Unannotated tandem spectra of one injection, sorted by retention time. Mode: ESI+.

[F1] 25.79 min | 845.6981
mass/charge = 563.5064, 579.4672, 589.6256, 809.7452, 813.7543, 827.1717, 827.8049, 828.7589
norm. int. = 3, 4, 3, 10, 13, 9, 100, 6

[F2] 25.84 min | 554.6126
mass/charge = 296.3304, 297.3338, 298.3371, 300.3254, 301.3284, 535.5994, 536.6033, 554.6130
norm. int. = 11, 16, 4, 1, 2, 8, 5, 100

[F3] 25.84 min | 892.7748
mass/charge = 592.5942, 593.5676, 594.5676, 595.5710, 596.5735, 597.5632, 598.5536, 599.5865, 600.7252, 834.7226, 856.9552, 857.9236, 860.8104, 874.3090, 875.1660, 875.8594, 876.8509
norm. int. = 3, 4, 6, 16, 35, 41, 10, 12, 2, 6, 3, 11, 5, 5, 53, 100, 2

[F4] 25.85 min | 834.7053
mass/charge = 798.8281, 802.9035, 816.8216, 817.6837
norm. int. = 5, 9, 100, 7

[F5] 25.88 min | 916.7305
mass/charge = 311.2202, 312.2698, 593.5279, 594.6157, 595.5660, 596.5786, 597.5496, 617.6013, 619.5817, 621.5177, 623.5378, 625.5905, 881.0643, 881.8544, 898.0305, 899.1014, 899.7914, 900.4881
norm. int. = 4, 4, 4, 3, 42, 28, 33, 4, 11, 53, 11, 5, 4, 11, 7, 41, 100, 4

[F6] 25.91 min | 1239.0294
mass/charge = 379.2037, 397.3438, 411.1938, 595.1586, 609.3902, 694.5273, 793.6348, 806.7715, 807.7394, 825.8225, 973.6807, 1023.8715, 1171.0292, 1202.9960, 1204.0151, 1220.4706, 1221.0978, 1222.0499
norm. int. = 19, 8, 26, 5, 21, 8, 18, 6, 6, 5, 5, 12, 4, 6, 4, 6, 100, 15

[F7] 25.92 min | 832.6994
mass/charge = 95.0852, 109.1001, 111.1155, 145.1548, 154.8193, 165.0907, 179.0095, 184.0731, 242.2480, 272.2583, 296.3307, 312.3256, 330.3370, 553.2723, 583.2121, 783.2467, 796.7910, 814.8058
norm. int. = 21, 22, 11, 11, 12, 20, 10, 27, 46, 17, 24, 29, 13, 20, 12, 10, 31, 100

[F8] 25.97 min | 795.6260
mass/charge = 197.0161, 529.5133, 543.6130, 585.5521, 599.6273, 611.6088, 645.6046, 671.6302, 685.5884, 699.6326, 713.6944, 735.6835, 739.6653, 759.7875, 763.6646, 764.7108, 767.7815, 777.6885
norm. int. = 54, 6, 8, 8, 14, 9, 6, 8, 6, 8, 9, 6, 11, 10, 27, 13, 6, 100

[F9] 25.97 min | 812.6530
mass/charge = 534.2615, 535.2689
norm. int. = 33, 100

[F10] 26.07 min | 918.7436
mass/charge = 336.2786, 595.5858, 596.5643, 597.5566, 598.5529, 599.5659, 600.5616, 601.5851, 619.6820, 620.5485, 621.5669, 622.5645, 623.5612, 624.5339, 883.8605, 900.0646, 900.9180, 901.7812
norm. int. = 3, 11, 35, 49, 37, 35, 4, 3, 2, 6, 12, 16, 19, 2, 9, 5, 27, 100

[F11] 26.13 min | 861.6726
mass/charge = 197.0080, 355.2864, 537.2978, 595.5334, 665.6794, 677.5938, 765.7732, 797.7206, 803.7615, 805.7285, 811.6930, 815.7512, 817.7830, 825.8024, 829.7155, 833.8571, 843.0656, 843.8303
norm. int. = 3, 6, 3, 7, 3, 3, 3, 4, 4, 3, 6, 4, 3, 11, 14, 3, 11, 100

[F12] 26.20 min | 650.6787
mass/charge = 267.2199, 295.2608, 300.2514, 323.3055, 328.2993, 351.3255, 356.3506, 618.6459, 632.6111
norm. int. = 3, 68, 2, 100, 12, 9, 12, 7, 7

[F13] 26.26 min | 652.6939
mass/charge = 295.2944, 296.2811, 298.2677, 323.3619, 324.3434, 325.3433, 328.3716, 352.3885, 356.3974, 357.4031, 396.4224, 410.4598, 424.4782, 438.4712, 634.0211, 634.7422, 635.7364
norm. int. = 23, 26, 8, 31, 35, 7, 10, 6, 9, 6, 42, 38, 39, 28, 5, 100, 12

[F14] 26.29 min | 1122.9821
mass/charge = 601.6935, 612.7390, 798.8658, 844.7362, 1000.9746, 1040.9559, 1054.4991, 1058.7633, 1063.2218, 1065.2471, 1073.0774, 1086.9849, 1088.0890, 1089.2643, 1090.9022, 1093.1407, 1104.9569, 1105.9392
norm. int. = 4, 3, 6, 3, 3, 3, 4, 5, 8, 4, 6, 16, 8, 4, 4, 3, 100, 8

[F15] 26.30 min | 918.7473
mass/charge = 593.5635, 595.5562, 596.5712, 597.5816, 598.5613, 599.5787, 621.5861, 622.7026, 623.5817, 625.5852, 831.7679, 860.8530, 883.8340, 900.1074, 901.1600, 901.8098, 902.6430
norm. int. = 3, 26, 6, 13, 7, 7, 8, 2, 46, 8, 2, 5, 9, 5, 22, 100, 2

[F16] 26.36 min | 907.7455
mass/charge = 529.5306, 569.2828, 627.4174, 628.3293, 629.2852, 630.2548, 651.6157, 847.8102, 849.7907, 862.7049, 871.0738, 871.9332, 872.9362, 875.9341, 879.7869, 889.1122, 889.9484, 890.7523
norm. int. = 3, 11, 3, 14, 46, 6, 7, 3, 23, 3, 3, 8, 3, 9, 3, 41, 100, 17

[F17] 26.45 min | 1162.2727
mass/charge = 580.6378, 581.6409, 582.6439
norm. int. = 50, 100, 49

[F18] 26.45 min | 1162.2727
mass/charge = 580.7997, 581.7123, 582.6364
norm. int. = 55, 100, 49

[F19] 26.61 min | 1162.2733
mass/charge = 563.6304, 580.6374, 581.6406, 582.6435
norm. int. = 2, 49, 100, 52

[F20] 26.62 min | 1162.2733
mass/charge = 580.6657, 581.6574, 582.6366
norm. int. = 50, 100, 50

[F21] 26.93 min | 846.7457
mass/charge = 546.6442, 547.5792, 548.5491, 549.5372, 561.5379, 562.5811, 563.6756, 573.5927, 574.5919, 575.5430, 576.5929, 577.6348, 579.5221, 580.4748, 590.6992, 811.8091, 828.8151, 829.8157
norm. int. = 3, 15, 34, 39, 3, 5, 2, 24, 77, 99, 6, 3, 5, 6, 3, 9, 30, 100

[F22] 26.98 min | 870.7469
mass/charge = 547.5494, 549.5961, 550.6044, 551.5558, 570.5630, 571.5855, 573.5357, 575.5835, 599.5293, 603.6359, 604.6036, 605.5881, 835.7916, 853.7241, 854.5266
norm. int. = 10, 2, 6, 5, 3, 7, 46, 4, 54, 2, 8, 9, 8, 100, 3

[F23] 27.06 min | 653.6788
mass/charge = 169.1627, 355.3305, 357.3434, 371.7948, 373.2848, 373.8885, 396.4608, 397.4501, 506.3900, 595.4525, 635.5418, 653.6769
norm. int. = 2, 3, 4, 3, 100, 4, 10, 9, 2, 2, 24, 37

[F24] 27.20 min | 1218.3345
mass/charge = 296.3303, 608.6687, 609.6715, 610.6750
norm. int. = 2, 50, 100, 51

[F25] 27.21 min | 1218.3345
mass/charge = 608.8350, 609.7501, 610.7067
norm. int. = 58, 100, 53

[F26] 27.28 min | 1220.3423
mass/charge = 297.3333, 353.3954, 592.6645, 608.6686, 609.6716, 610.6748, 611.6782, 612.6822
norm. int. = 2, 2, 2, 19, 70, 100, 69, 16

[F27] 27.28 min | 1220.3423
mass/charge = 608.8014, 609.7581, 610.7490, 611.7290, 612.7291
norm. int. = 17, 66, 100, 72, 17

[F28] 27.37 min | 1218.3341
mass/charge = 591.6596, 608.6685, 609.6713, 610.6746
norm. int. = 2, 49, 100, 48

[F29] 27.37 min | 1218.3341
mass/charge = 608.7092, 609.7016, 610.6815
norm. int. = 47, 100, 44

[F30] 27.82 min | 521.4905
mass/charge = 109.1106, 111.1286, 121.0777, 123.1461, 135.0494, 137.0866, 149.0385, 151.1182, 163.1651, 177.1028, 191.2472, 205.1721, 237.2365, 261.2767, 279.2139, 283.1623, 503.3681, 521.4966
norm. int. = 12, 10, 14, 20, 15, 11, 12, 10, 11, 10, 9, 15, 8, 26, 55, 11, 44, 100

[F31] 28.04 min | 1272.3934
mass/charge = 324.3616, 619.6922, 636.6998, 637.7028, 638.7066
norm. int. = 2, 2, 49, 100, 48

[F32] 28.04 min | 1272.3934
mass/charge = 636.7784, 637.7475, 638.7196
norm. int. = 49, 100, 48

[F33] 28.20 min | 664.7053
mass/charge = 262.2509, 263.2362, 280.2630, 298.2734, 328.3568, 352.3920, 356.3876, 381.3830, 382.3856, 439.2020, 440.2057, 495.2650, 496.2683, 551.3272, 552.3308, 607.3843, 608.3937, 646.6201
norm. int. = 8, 3, 7, 5, 11, 8, 22, 7, 8, 7, 14, 37, 100, 21, 98, 5, 55, 13

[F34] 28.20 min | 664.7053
mass/charge = 328.3601, 352.2516, 356.2983, 384.3096, 401.3718, 551.3878, 552.3708, 607.4178, 608.4149, 609.0354, 645.9777, 646.7272, 647.6767
norm. int. = 2, 3, 4, 2, 2, 3, 14, 13, 100, 5, 7, 26, 4

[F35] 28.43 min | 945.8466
mass/charge = 603.6135, 645.6589, 647.7515, 663.4164, 674.5294, 689.6042, 855.8329, 877.7778, 885.8564, 887.8121, 907.0954, 908.0032, 909.7883, 914.0101, 917.1120, 926.8619, 927.8821, 928.8837
norm. int. = 5, 7, 4, 5, 8, 5, 13, 5, 14, 15, 4, 5, 12, 7, 6, 9, 100, 37

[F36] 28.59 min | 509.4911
mass/charge = 109.1359, 113.1389, 125.0709, 127.1271, 137.1345, 141.1484, 155.0458, 165.1818, 169.1629, 211.2320, 225.1516, 243.2945, 249.2263, 267.2445, 283.2127, 441.3470, 491.4637, 496.5236
norm. int. = 32, 26, 16, 29, 23, 42, 38, 17, 15, 57, 13, 21, 75, 82, 100, 15, 45, 10

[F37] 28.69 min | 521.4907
mass/charge = 111.1472, 121.0953, 123.0448, 125.0351, 135.0469, 137.1035, 149.1404, 163.0979, 177.2138, 179.0087, 219.1602, 261.2022, 279.2130, 283.2883, 293.2195, 295.2762, 503.4400, 504.2713
norm. int. = 8, 18, 23, 9, 12, 8, 9, 22, 12, 8, 9, 42, 100, 26, 14, 7, 21, 8

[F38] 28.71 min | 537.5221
mass/charge = 123.0996, 137.0829, 141.1303, 151.1333, 155.1742, 165.0959, 183.1783, 211.1319, 225.1461, 239.1552, 249.2393, 263.2781, 267.2618, 281.1922, 297.2945, 311.2443, 519.3298, 520.1373
norm. int. = 24, 27, 35, 25, 34, 37, 32, 31, 28, 35, 42, 35, 84, 67, 26, 100, 77, 48

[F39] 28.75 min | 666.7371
mass/charge = 647.9409, 648.8995
norm. int. = 100, 17

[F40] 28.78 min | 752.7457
mass/charge = 405.3444, 423.3510, 465.4800, 481.4207, 493.4249, 499.5413, 507.4648, 509.5446, 521.4569, 523.5399, 524.5971, 665.8414, 694.6730, 717.8419, 724.8555, 734.6506, 735.6910, 752.7521
norm. int. = 2, 5, 3, 8, 10, 2, 5, 4, 2, 2, 2, 2, 6, 6, 2, 34, 61, 100

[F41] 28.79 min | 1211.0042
mass/charge = 393.4215, 806.9420, 889.1117, 911.8585, 929.0190, 1000.0848, 1135.8787, 1146.8854, 1151.1296, 1152.4735, 1158.7869, 1163.2908, 1167.1882, 1175.1859, 1176.0267, 1180.9125, 1193.0354, 1193.8021
norm. int. = 5, 5, 5, 6, 7, 6, 5, 5, 5, 6, 8, 6, 7, 20, 10, 7, 100, 24

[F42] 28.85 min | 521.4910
mass/charge = 111.1428, 121.0661, 123.1499, 135.0098, 149.0660, 151.1233, 163.1202, 225.1530, 237.1306, 249.2416, 261.2770, 265.1856, 267.2097, 279.2025, 283.1285, 293.1898, 295.2032, 503.4659
norm. int. = 10, 10, 18, 12, 15, 9, 12, 42, 14, 9, 44, 18, 9, 100, 18, 23, 20, 35

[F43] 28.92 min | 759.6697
mass/charge = 665.6110, 683.5988, 701.6252, 741.7448
norm. int. = 30, 40, 100, 5

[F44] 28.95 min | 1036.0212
mass/charge = 475.4578, 489.4659, 493.5542, 507.5444, 511.4379, 525.5258, 529.4781, 543.4993, 567.4623, 581.6419, 585.5556, 599.6219, 617.5350, 943.9500, 962.0515, 980.0969, 1000.0504, 1017.9917
norm. int. = 13, 10, 11, 9, 14, 18, 6, 6, 7, 9, 8, 13, 8, 14, 46, 5, 5, 100

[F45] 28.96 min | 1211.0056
mass/charge = 585.4545, 745.7402, 759.6642, 782.7982, 790.8152, 795.1992, 936.7403, 1110.1183, 1116.8730, 1134.9556, 1165.1927, 1166.9424, 1168.2810, 1175.2635, 1176.1237, 1178.9224, 1193.0465, 1193.9307
norm. int. = 4, 4, 4, 13, 5, 6, 5, 4, 4, 4, 4, 4, 5, 13, 12, 13, 100, 20

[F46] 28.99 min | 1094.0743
mass/charge = 809.5386, 825.8491, 837.8157, 851.8674, 853.8809, 865.8388, 935.9812, 976.7505, 1033.8914, 1034.5541, 1036.0262, 1045.1556, 1049.2379, 1057.9789, 1062.1002, 1075.4510, 1076.0792, 1076.9989
norm. int. = 6, 6, 5, 5, 5, 5, 8, 6, 9, 7, 6, 6, 5, 16, 10, 5, 100, 19

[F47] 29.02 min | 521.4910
mass/charge = 123.1320, 135.0555, 137.1595, 141.0593, 165.1969, 211.2232, 225.2138, 237.1726, 249.2819, 261.2643, 265.3062, 267.2195, 279.1868, 283.3239, 293.2184, 295.1997, 503.4140, 504.4742
norm. int. = 25, 22, 17, 26, 27, 25, 18, 32, 16, 23, 36, 38, 100, 21, 34, 50, 64, 17

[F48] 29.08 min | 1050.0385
mass/charge = 431.4790, 471.6859, 489.5751, 525.5479, 543.5281, 563.6313, 581.6382, 595.5714, 599.6042, 613.6044, 617.5901, 631.6358, 958.2058, 976.1070, 1013.9189, 1031.4990, 1032.1116, 1033.0017
norm. int. = 5, 3, 22, 29, 10, 5, 16, 5, 18, 5, 6, 6, 14, 52, 6, 11, 100, 4

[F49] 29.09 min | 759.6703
mass/charge = 665.6370, 683.6458, 701.6641, 741.8514
norm. int. = 29, 40, 100, 5

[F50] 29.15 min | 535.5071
mass/charge = 123.0436, 135.0834, 149.1145, 163.1589, 177.1190, 225.2349, 239.2509, 261.2826, 265.2062, 279.2310, 293.2854, 296.3038, 297.3241, 309.2591, 399.2543, 411.3011, 467.3183, 517.5113
norm. int. = 15, 25, 13, 14, 17, 14, 20, 39, 47, 74, 59, 18, 27, 18, 19, 14, 100, 51

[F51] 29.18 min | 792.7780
mass/charge = 325.3116, 426.4042, 493.5190, 507.6640, 514.5242, 521.5052, 522.4972, 533.6575, 538.5712, 547.4818, 549.5677, 612.6765, 696.7770, 757.0129, 763.3055, 774.7464, 775.7366, 792.7702
norm. int. = 2, 2, 2, 3, 2, 4, 4, 2, 2, 2, 2, 2, 7, 2, 2, 28, 20, 100

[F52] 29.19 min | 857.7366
mass/charge = 97.1006, 111.1164, 151.0749, 165.0906, 175.0750, 177.0906, 179.1062, 189.0906, 191.1062, 203.1062, 205.1217, 217.1217, 219.1373, 245.1535, 325.1432, 441.3719, 443.3872, 591.4389
norm. int. = 3, 3, 13, 100, 26, 15, 43, 9, 7, 5, 7, 4, 7, 3, 3, 48, 14, 9

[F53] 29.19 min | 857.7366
mass/charge = 189.0198, 245.1255, 415.3017, 417.4431, 429.3571, 441.3513, 443.3768, 577.4787, 579.4913, 591.4502, 593.4538, 633.5378, 839.7935
norm. int. = 2, 2, 5, 2, 4, 100, 19, 2, 3, 80, 11, 2, 12

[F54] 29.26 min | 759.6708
mass/charge = 665.6562, 683.6591, 701.6611, 741.7880
norm. int. = 30, 42, 100, 4

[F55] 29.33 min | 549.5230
mass/charge = 123.0600, 135.1075, 149.1179, 151.1280, 177.1718, 237.2719, 261.2990, 279.3257, 285.2539, 293.3597, 307.3525, 311.3777, 341.2872, 357.2690, 413.3299, 425.3526, 481.2635, 531.4366
norm. int. = 12, 12, 12, 9, 10, 7, 21, 67, 7, 8, 7, 10, 8, 6, 16, 7, 100, 37

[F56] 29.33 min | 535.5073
mass/charge = 135.1135, 137.0677, 225.2553, 239.2646, 251.2064, 261.2725, 265.2725, 279.2160, 293.3412, 296.2767, 309.2613, 339.3358, 341.2758, 343.2651, 399.3902, 411.2519, 467.3368, 517.4223
norm. int. = 10, 8, 12, 13, 16, 17, 13, 43, 15, 8, 12, 13, 8, 8, 9, 8, 100, 45

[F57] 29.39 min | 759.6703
mass/charge = 665.6433, 683.6785, 701.6457, 702.2877, 741.7585
norm. int. = 29, 43, 100, 5, 4

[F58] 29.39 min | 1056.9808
mass/charge = 660.2915, 672.9600, 673.9556, 753.6979, 800.8659, 997.0638, 998.9172, 1010.8873, 1018.1807, 1019.2610, 1020.9800, 1022.0188, 1025.1232, 1029.3135, 1038.4445, 1039.0605, 1040.0007, 1048.3549
norm. int. = 5, 4, 4, 5, 5, 6, 5, 7, 10, 4, 17, 12, 5, 6, 9, 100, 27, 5

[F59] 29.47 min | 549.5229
mass/charge = 135.1043, 149.1172, 225.1462, 237.0960, 239.1540, 261.2116, 279.2260, 293.2838, 307.1706, 321.2745, 323.2206, 341.1833, 357.1965, 413.3664, 425.2745, 481.3205, 531.4055, 532.3759
norm. int. = 10, 7, 23, 10, 10, 25, 58, 13, 9, 11, 14, 9, 9, 8, 11, 100, 31, 12

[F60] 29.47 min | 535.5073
mass/charge = 239.1819, 251.0902, 261.2878, 265.2738, 267.2895, 275.2567, 279.1538, 293.2331, 339.3106, 341.2864, 343.2236, 399.2779, 411.2452, 465.5004, 467.2867, 517.4606, 518.3989, 519.1716
norm. int. = 6, 12, 6, 9, 8, 7, 29, 11, 11, 8, 12, 19, 14, 6, 100, 37, 6, 8

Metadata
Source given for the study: soil microbial community
Instrument: LTQ Orbitrap Velos Pro
Sample: material: arid grassland soil; treatment: rewetting with water to 19% gravimetric water; time: 90 min after wet-up; method: LC-MS/MS positive mode, reversed-phase lipidomics
Study: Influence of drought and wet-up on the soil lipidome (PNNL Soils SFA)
